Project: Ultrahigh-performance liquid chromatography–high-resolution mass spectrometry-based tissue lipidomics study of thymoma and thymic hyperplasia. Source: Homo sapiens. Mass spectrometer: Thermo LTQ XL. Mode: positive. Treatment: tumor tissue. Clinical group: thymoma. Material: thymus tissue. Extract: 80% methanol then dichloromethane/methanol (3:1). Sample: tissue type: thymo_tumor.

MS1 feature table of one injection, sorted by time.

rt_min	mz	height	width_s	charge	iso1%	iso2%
5.50	116.143	5.1e4	26	-	-	-
5.50	782.671	2.4e4	10	-	-	-
5.50	238.144	2.2e4	53	-	-	-
5.50	273.254	1.5e4	15	-	-	-
5.50	338.328	1.3e4	38	-	-	-
5.51	118.086	1.2e5	98	-	-	-
5.51	715.574	2.8e4	16	1	34	-
5.53	783.551	6.3e4	6	-	-	-
5.53	832.615	4.5e4	7	1	48	17
5.53	832.535	1.4e4	12	1	49	-
5.54	184.073	1.2e5	30	-	-	-
5.54	816.589	5.3e4	10	1	45	16
5.54	854.566	2.5e4	15	-	-	-
5.54	784.511	1.8e4	21	1	45	-
5.57	832.549	3.1e4	10	1	45	-
5.57	104.107	2.4e4	28	-	-	-
5.57	789.546	1.8e4	12	-	-	-
5.57	782.659	1.4e4	5	-	-	-
5.59	852.558	5.4e4	19	1	52	-
5.59	652.449	4.0e4	7	1	46	-
5.59	832.627	3.0e4	11	1	50	25
5.59	436.341	2.6e4	28	1	33	-
5.59	125.107	1.9e4	20	-	-	-
5.59	760.585	1.3e4	11	-	-	-
5.59	815.560	1.3e4	15	-	-	-
5.60	928.589	5.2e4	20	1	53	14
5.60	624.417	4.5e4	8	1	40	-
5.60	714.543	2.6e4	11	1	43	-
5.60	431.411	1.7e4	16	-	-	-
5.62	115.123	1.2e4	29	-	-	-
5.64	174.160	8.6e4	33	-	-	-
5.64	740.559	8.3e4	13	1	37	9
5.64	718.538	7.5e4	25	-	-	-
5.64	788.542	4.1e4	12	-	-	-
5.64	103.123	3.6e4	12	-	-	-
5.64	457.436	1.4e4	18	-	-	-
5.65	171.149	5.9e4	35	-	-	-
5.65	130.159	2.2e4	10	-	-	-
5.65	111.091	1.9e4	8	-	-	-
5.65	443.395	1.2e4	37	-	-	-
5.67	814.557	3.2e4	8	-	-	-
5.67	187.126	1.2e4	30	-	-	-
5.68	738.506	3.2e4	17	1	51	-
5.70	631.496	5.9e4	6	1	39	8
5.70	603.464	2.3e4	9	-	-	-
5.71	782.512	1.4e4	14	-	-	-
5.71	1192.800	1.3e4	9	1	88	-
5.73	586.438	9.8e4	7	1	31	7
5.73	810.527	5.1e4	16	1	41	-
5.73	384.355	3.8e4	4	-	-	-
5.73	757.580	2.7e4	5	-	-	-
5.73	808.605	2.4e4	6	-	-	-
5.73	816.574	2.3e4	22	-	-	-
5.73	822.599	2.1e4	8	1	36	-
5.73	445.382	1.9e4	7	-	-	-
5.73	384.358	1.9e4	23	-	-	-
5.73	429.364	1.7e4	5	-	-	-
5.73	783.538	1.7e4	10	-	-	-
5.73	122.096	1.6e4	40	-	-	-
5.76	1153.718	4.2e4	14	1	64	-
5.76	772.527	3.8e4	10	1	52	-
5.76	198.226	2.6e4	8	-	-	-
5.76	485.359	2.3e4	11	1	31	-
5.76	836.542	2.0e4	21	1	45	-
5.76	200.093	1.9e4	15	-	-	-
5.76	814.536	1.5e4	9	1	63	-
5.76	604.467	1.5e4	8	-	-	-
5.76	566.549	1.4e4	15	-	-	-
5.77	760.512	8.4e4	11	1	47	10
5.77	842.589	7.5e4	9	1	48	12
5.77	767.578	7.3e4	14	-	-	-
5.77	431.377	1.5e4	10	-	-	-
5.77	338.333	1.3e4	20	-	-	-
5.79	808.625	4.1e4	5	-	-	-
5.79	808.552	4.0e4	4	-	-	-
5.79	501.333	3.3e4	8	-	-	-
5.79	384.335	2.2e4	12	-	-	-
5.79	463.377	2.0e4	10	1	26	-
5.79	472.414	1.5e4	10	-	-	-
5.79	696.495	1.5e4	11	1	44	-
5.80	808.661	2.1e4	10	-	-	-
5.80	200.094	2.0e4	4	-	-	-
5.80	714.506	2.0e4	16	1	60	-
5.80	808.516	1.7e4	9	1	61	-
5.80	808.505	1.5e4	15	-	-	-
5.82	572.488	4.6e4	10	1	33	-
5.82	198.227	3.3e4	6	-	-	-
5.82	806.489	2.4e4	13	-	-	-
5.82	806.472	2.1e4	11	-	-	-
5.83	786.528	6.1e4	16	-	-	-
5.83	202.148	1.4e4	14	-	-	-
5.85	806.647	3.6e4	12	-	-	-
5.85	806.462	2.5e4	9	1	59	-
5.85	807.504	1.8e4	11	-	-	-
5.85	844.523	1.3e4	13	-	-	-
5.86	808.558	5.8e4	10	1	40	-
5.86	807.535	4.2e4	11	-	-	-
5.86	201.645	2.8e4	12	-	-	-
5.86	902.599	2.4e4	10	-	-	-
5.86	201.896	1.5e4	12	2	39	-
5.88	808.635	2.7e4	14	1	42	-
5.88	200.100	2.3e4	5	-	-	-
5.88	718.582	1.9e4	9	-	-	-
5.89	790.559	7.9e4	10	1	39	-
5.89	430.374	4.5e4	7	-	-	-
5.89	820.583	4.2e4	9	1	47	-
5.89	132.760	1.3e4	7	-	-	-
5.91	828.549	3.9e4	9	1	50	-
5.91	369.351	3.6e4	20	-	-	-
5.91	806.445	2.1e4	8	-	-	-
5.91	807.515	1.7e4	10	-	-	-
5.91	806.386	1.6e4	11	3	146	-
5.91	833.553	1.3e4	10	-	-	-
5.92	790.539	1.2e5	10	1	48	11
5.92	806.501	3.7e4	12	-	-	-
5.92	806.628	3.4e4	12	-	-	-
5.92	806.700	1.5e4	12	-	-	-
5.92	806.454	1.4e4	12	-	-	-
5.92	807.656	1.3e4	5	-	-	-
5.94	746.512	4.5e4	8	1	49	-
5.94	806.638	3.7e4	13	1	50	51
5.94	722.511	2.9e4	9	1	54	-
5.94	787.530	2.7e4	31	-	-	-
5.94	736.585	2.4e4	11	1	49	-
5.94	782.607	2.0e4	9	-	-	-
5.94	691.575	1.5e4	8	1	49	-
5.95	384.360	1.7e4	7	-	-	-
5.95	338.333	1.3e4	7	-	-	-
5.97	100.288	3.7e4	8	-	-	-
5.97	1024.675	3.6e4	9	1	47	-
5.97	767.686	1.4e4	13	-	-	-
6.00	904.590	1.3e5	8	-	-	-
6.00	884.614	8.3e4	7	1	40	17
6.00	832.551	3.0e4	4	-	-	-
6.00	818.604	2.3e4	10	1	47	-
6.00	492.476	2.2e4	5	1	39	-
6.00	384.337	1.8e4	13	-	-	-
6.01	842.604	3.2e4	6	1	64	-
6.01	743.577	1.4e4	13	-	-	-
6.01	884.632	1.4e4	8	-	-	-
6.01	690.563	1.3e4	6	-	-	-
6.04	905.592	4.2e4	10	1	39	-
6.04	750.563	1.3e4	18	-	-	-
6.07	703.511	1.3e5	12	-	-	-
6.07	704.167	1.9e4	7	3	194	-
6.07	703.249	1.3e4	11	-	-	-
6.09	703.632	1.3e5	15	-	-	-
6.09	703.672	8.1e4	13	-	-	-
6.09	703.483	7.8e4	12	1	49	-
6.09	703.704	6.3e4	7	-	-	-
6.09	703.460	5.9e4	13	1	44	-
6.09	703.717	5.0e4	12	1	34	-
6.09	703.441	4.7e4	12	3	83	-
6.09	703.336	3.1e4	13	-	-	-
6.09	1074.334	1.6e4	9	-	-	-
6.09	709.028	1.5e4	12	-	-	-
6.09	706.298	1.4e4	9	-	-	-
6.10	722.546	4.8e4	10	2	66	-
6.10	715.551	4.0e4	12	2	118	-
6.10	890.573	3.8e4	13	1	55	21
6.10	685.566	3.5e4	11	1	30	-
6.10	176.147	2.8e4	14	-	-	-
6.10	703.268	2.1e4	11	-	-	-
6.10	703.993	1.9e4	9	3	67	-
6.10	703.864	1.9e4	11	3	87	-
6.10	704.035	1.8e4	9	3	130	-
6.10	704.070	1.8e4	9	3	121	-
6.10	703.974	1.6e4	10	3	107	-
6.10	703.159	1.4e4	13	-	-	-
6.10	704.012	1.3e4	10	-	-	-
6.12	706.595	6.7e4	11	1	24	-
6.12	156.352	4.5e4	6	-	-	-
6.12	706.561	4.0e4	12	1	45	82
6.12	176.021	3.8e4	11	-	-	-
6.12	1066.834	2.4e4	11	2	107	-
6.12	703.342	2.4e4	7	2	117	-
6.12	703.258	2.3e4	11	1	61	-
6.12	703.874	2.2e4	11	3	74	-
6.12	704.046	1.9e4	6	-	-	-
6.12	714.555	1.6e4	11	-	-	-
6.12	1067.357	1.6e4	9	-	-	-
6.12	704.158	1.6e4	6	-	-	-
6.12	703.119	1.6e4	7	-	-	-
6.12	703.942	1.6e4	13	3	116	-
6.12	698.190	1.4e4	12	-	-	-
6.12	704.292	1.3e4	8	-	-	-
6.13	156.241	7.7e4	5	-	-	-
6.13	773.537	5.9e4	13	1	40	-
6.13	704.496	4.6e4	10	-	-	-
6.13	704.512	3.7e4	14	1	34	88
6.13	808.565	3.3e4	8	-	-	-
6.13	704.389	3.0e4	11	1	53	-
6.13	703.352	2.7e4	13	2	101	-
6.13	703.310	2.6e4	12	2	105	-
6.13	703.326	2.3e4	13	1	55	-
6.13	703.892	2.2e4	9	2	112	-
6.13	703.836	2.0e4	12	3	84	-
6.13	703.377	2.0e4	6	2	90	-
6.13	703.231	1.9e4	12	1	66	-
6.13	703.931	1.8e4	11	3	77	-
